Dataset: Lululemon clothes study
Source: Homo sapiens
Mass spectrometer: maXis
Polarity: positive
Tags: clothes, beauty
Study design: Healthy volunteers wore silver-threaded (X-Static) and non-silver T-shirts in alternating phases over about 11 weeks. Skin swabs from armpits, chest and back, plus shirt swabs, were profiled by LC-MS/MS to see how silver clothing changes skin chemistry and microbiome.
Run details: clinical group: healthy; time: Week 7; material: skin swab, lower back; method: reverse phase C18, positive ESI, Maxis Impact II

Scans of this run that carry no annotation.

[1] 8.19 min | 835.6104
s [over 20%]: m/z 835.6117
m [5 to 20%]: m/z 383.2552, 470.3713, 664.9415, 669.6949, 710.0715, 831.5364, 831.5900, 833.3751, 833.5512

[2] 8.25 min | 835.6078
s [over 20%]: m/z 835.6074
m [5 to 20%]: m/z 355.2484, 366.1216, 435.2268, 481.7904, 499.2646, 598.8934, 602.6471, 831.5588, 832.5828

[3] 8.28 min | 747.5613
s [over 20%]: m/z 743.5770, 747.5583
m [5 to 20%]: m/z 176.1499, 284.8263, 343.2387, 424.7131, 597.4268, 744.5526, 745.5731, 745.7225

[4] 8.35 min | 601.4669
s [over 20%]: m/z 601.4664
m [5 to 20%]: m/z 133.0876, 193.0099, 475.2885, 477.2816, 482.3067, 543.2817, 553.3964, 598.8014, 599.4239

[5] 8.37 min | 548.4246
s [over 20%]: m/z 81.0324, 101.0961, 115.1099, 117.0910, 173.1548, 231.1947, 233.1767, 301.2157, 301.7123
m [5 to 20%]: m/z 234.1847

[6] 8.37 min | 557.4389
s [over 20%]: m/z 553.8870, 554.3871, 554.8867, 557.4398
m [5 to 20%]: m/z 256.2628, 303.1253, 480.4403, 486.7026, 555.3831, 555.8954

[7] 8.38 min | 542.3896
s [over 20%]: m/z 115.1111, 117.0906, 173.1530, 175.1340, 231.1953
m [5 to 20%]: m/z 81.0283, 289.2320, 291.2160, 307.2533, 429.2847

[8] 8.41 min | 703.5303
s [over 20%]: m/z 703.5320
w [up to 5%]: m/z 81.0117, 245.0733, 533.3782, 581.1445, 620.4532, 679.3809, 687.1840, 700.5149, 700.9666

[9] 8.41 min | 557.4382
s [over 20%]: m/z 553.8818, 554.3870, 554.8867, 557.4398
m [5 to 20%]: m/z 135.1523, 191.9014, 286.8186, 324.8125, 475.2879, 555.3566

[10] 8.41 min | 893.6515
s [over 20%]: m/z 893.6515
m [5 to 20%]: m/z 159.1045, 241.1052, 265.1075, 301.0377, 401.2583, 455.2858, 557.3368, 609.0228, 631.3792

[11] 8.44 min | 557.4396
s [over 20%]: m/z 554.3776, 557.4365
m [5 to 20%]: m/z 115.0806, 117.0954, 173.0842, 221.1346, 469.9954, 475.3059, 518.8447, 554.9050

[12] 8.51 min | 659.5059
s [over 20%]: m/z 659.5045
m [5 to 20%]: m/z 173.1497, 275.1328, 283.1378, 319.1953, 369.2373, 464.4124, 493.2353, 582.4086, 657.4871

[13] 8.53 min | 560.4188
s [over 20%]: m/z 115.0749, 115.1104, 117.0908, 173.1526, 175.1327, 233.1729, 558.4404
m [5 to 20%]: m/z 118.0999, 257.1180, 557.4407

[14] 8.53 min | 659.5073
s [over 20%]: m/z 659.5088
m [5 to 20%]: m/z 115.1020, 135.0067, 233.1754, 255.2438, 282.1034, 308.2472, 355.1844, 584.3715, 652.0991

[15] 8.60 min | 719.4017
s [over 20%]: m/z 717.5546, 719.3954
m [5 to 20%]: m/z 175.1154, 314.7353, 328.7406, 377.2243, 550.7659, 567.8760, 599.4464, 600.4536

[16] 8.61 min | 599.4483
s [over 20%]: m/z 115.1062, 117.0910, 271.1505, 347.2834, 518.6224, 599.4479
m [5 to 20%]: m/z 173.1533, 243.1788, 323.1892, 541.3610

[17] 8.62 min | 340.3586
s [over 20%]: m/z 340.3581
m [5 to 20%]: m/z 105.0197, 150.1389, 153.1282, 240.2280, 275.1228, 322.7953, 338.1440

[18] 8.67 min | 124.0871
s [over 20%]: m/z 124.0857
m [5 to 20%]: m/z 107.0624

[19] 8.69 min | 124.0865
s [over 20%]: m/z 124.0870
m [5 to 20%]: m/z 93.9582

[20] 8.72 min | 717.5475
s [over 20%]: m/z 717.5507
m [5 to 20%]: m/z 347.2245, 414.3657, 599.4596, 611.9242, 639.5289, 646.4269, 680.4321, 714.4092, 715.5168

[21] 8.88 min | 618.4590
s [over 20%]: m/z 115.1102, 117.0892, 173.1537, 175.1333, 233.1739, 515.3544
m [5 to 20%]: m/z 209.1916, 215.1672, 291.2224, 347.2618

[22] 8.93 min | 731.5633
s [over 20%]: m/z 131.1130, 731.5635
m [5 to 20%]: m/z 117.0910, 175.1311, 190.8987, 309.2757, 453.8129, 467.3092, 704.9801, 728.9912

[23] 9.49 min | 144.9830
s [over 20%]: m/z 103.9620, 121.9640, 144.9810

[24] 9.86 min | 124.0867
s [over 20%]: m/z 124.0871
m [5 to 20%]: m/z 121.9659

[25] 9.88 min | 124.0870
s [over 20%]: m/z 124.0878
m [5 to 20%]: m/z 84.0788

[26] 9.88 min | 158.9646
s [over 20%]: m/z 90.9776, 158.9645

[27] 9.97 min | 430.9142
s [over 20%]: m/z 90.9765, 158.9661, 226.9170, 226.9510, 227.9622, 279.8901, 362.9266, 429.1655
m [5 to 20%]: m/z 154.0439, 163.1137

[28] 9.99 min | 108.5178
s [over 20%]: m/z 86.0065, 87.0012, 89.9533, 90.9455, 98.0139, 99.0000, 100.0111
